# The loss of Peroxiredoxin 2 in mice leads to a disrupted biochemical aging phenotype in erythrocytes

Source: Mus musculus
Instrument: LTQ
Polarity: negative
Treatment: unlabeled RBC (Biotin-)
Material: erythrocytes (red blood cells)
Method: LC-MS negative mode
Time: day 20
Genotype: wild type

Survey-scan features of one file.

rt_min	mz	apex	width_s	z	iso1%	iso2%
0.68	858.2	1.8e4	4	-	-	-
0.68	481.6	1.8e4	3	-	-	-
0.68	452.4	1.8e4	4	-	-	-
0.68	508.5	1.8e4	3	-	-	-
0.68	574.5	1.8e4	1	-	-	-
0.68	240.8	1.7e4	2	-	-	-
0.68	719.9	1.7e4	2	-	-	-
0.68	785.5	1.6e4	3	-	-	-
0.68	536.3	1.6e4	5	-	-	-
0.69	161.0	2.9e5	6	1	4	11
0.69	135.0	1.3e5	4	1	8	22
0.69	212.8	7.5e4	3	-	-	-
0.69	655.1	2.9e4	3	-	-	-
0.69	426.2	2.9e4	3	-	-	-
0.69	522.8	2.8e4	2	-	-	-
0.69	566.1	2.8e4	3	1	55	-
0.69	568.3	2.6e4	4	-	-	-
0.69	657.7	2.6e4	4	-	-	-
0.69	592.7	2.6e4	3	-	-	-
0.69	587.8	2.6e4	2	-	-	-
0.69	695.7	2.6e4	4	1	57	-
0.69	575.6	2.5e4	4	-	-	-
0.69	556.4	2.4e4	4	-	-	-
0.69	737.4	2.3e4	3	1	50	-
0.69	475.8	2.2e4	4	-	-	-
0.69	578.3	2.2e4	5	-	-	-
0.69	413.8	2.2e4	4	-	-	-
0.69	544.4	2.2e4	4	-	-	-
0.69	122.1	2.2e4	6	-	-	-
0.69	601.8	2.1e4	3	-	-	-
0.69	503.6	2.1e4	3	-	-	-
0.69	790.5	2.1e4	3	1	56	-
0.69	686.9	2.0e4	4	-	-	-
0.69	666.4	2.0e4	3	1	58	-
0.69	623.3	2.0e4	4	-	-	-
0.69	618.6	1.9e4	5	1	57	-
0.69	476.8	1.9e4	2	-	-	-
0.69	616.5	1.8e4	2	-	-	-
0.69	557.0	1.8e4	3	-	-	-
0.69	691.6	1.8e4	4	-	-	-
0.69	681.5	1.8e4	3	-	-	-
0.69	625.7	1.7e4	5	-	-	-
0.69	689.8	1.7e4	4	-	-	-
0.69	595.9	1.7e4	5	-	-	-
0.69	765.2	1.7e4	3	1	67	-
0.69	521.5	1.7e4	5	-	-	-
0.69	884.2	1.7e4	4	1	68	-
0.69	714.9	1.7e4	3	-	-	-
0.69	465.9	1.6e4	2	-	-	-
0.69	559.5	1.6e4	4	-	-	-
0.69	733.7	1.6e4	3	-	-	-
0.69	685.4	1.6e4	2	-	-	-
0.69	563.0	1.6e4	3	-	-	-
0.70	260.3	4.3e4	4	-	-	-
0.70	491.7	3.2e4	3	-	-	-
0.70	308.1	3.1e4	6	-	-	-
0.70	222.2	3.0e4	3	-	-	-
0.70	284.9	2.8e4	5	-	-	-
0.70	385.7	2.7e4	4	-	-	-
0.70	616.8	2.6e4	5	-	-	-
0.70	669.7	2.5e4	3	-	-	-
0.70	794.4	2.4e4	3	-	-	-
0.70	578.9	2.4e4	4	-	-	-
0.70	570.8	2.3e4	3	-	-	-
0.70	659.0	2.1e4	5	-	-	-
0.70	189.1	2.1e4	3	-	-	-
0.70	553.7	2.1e4	5	-	-	-
0.70	664.5	2.1e4	4	-	-	-
0.70	739.3	2.1e4	2	1	74	-
0.70	684.5	1.9e4	4	-	-	-
0.70	468.8	1.9e4	3	-	-	-
0.70	656.5	1.9e4	3	-	-	-
0.70	639.9	1.8e4	4	-	-	-
0.70	667.6	1.8e4	4	-	-	-
0.70	631.8	1.8e4	5	-	-	-
0.70	650.9	1.8e4	3	-	-	-
0.70	225.0	1.8e4	5	-	-	-
0.70	554.6	1.7e4	4	-	-	-
0.70	607.4	1.7e4	3	-	-	-
0.70	565.1	1.7e4	5	-	-	-
0.70	535.0	1.7e4	4	-	-	-
0.70	707.3	1.6e4	4	1	57	-
0.70	743.5	1.6e4	5	-	-	-
0.70	513.8	1.6e4	4	-	-	-
0.70	642.6	1.6e4	4	-	-	-
0.71	186.1	1.2e6	3	1	8	3
0.71	151.0	3.2e5	3	1	6	-
0.71	270.0	1.5e5	3	1	11	12
0.71	179.1	7.6e4	3	-	-	-
0.71	411.1	5.9e4	3	-	-	-
0.71	276.1	5.7e4	2	1	26	-
0.71	372.1	4.6e4	3	-	-	-
0.71	369.8	4.3e4	4	-	-	-
0.71	252.0	3.7e4	3	-	-	-
0.71	124.1	3.3e4	4	-	-	-
0.71	391.8	2.5e4	3	-	-	-
0.71	597.9	2.5e4	3	1	44	-
0.71	452.9	2.5e4	3	-	-	-
0.71	669.1	2.4e4	3	-	-	-
0.71	659.6	2.4e4	3	1	64	-
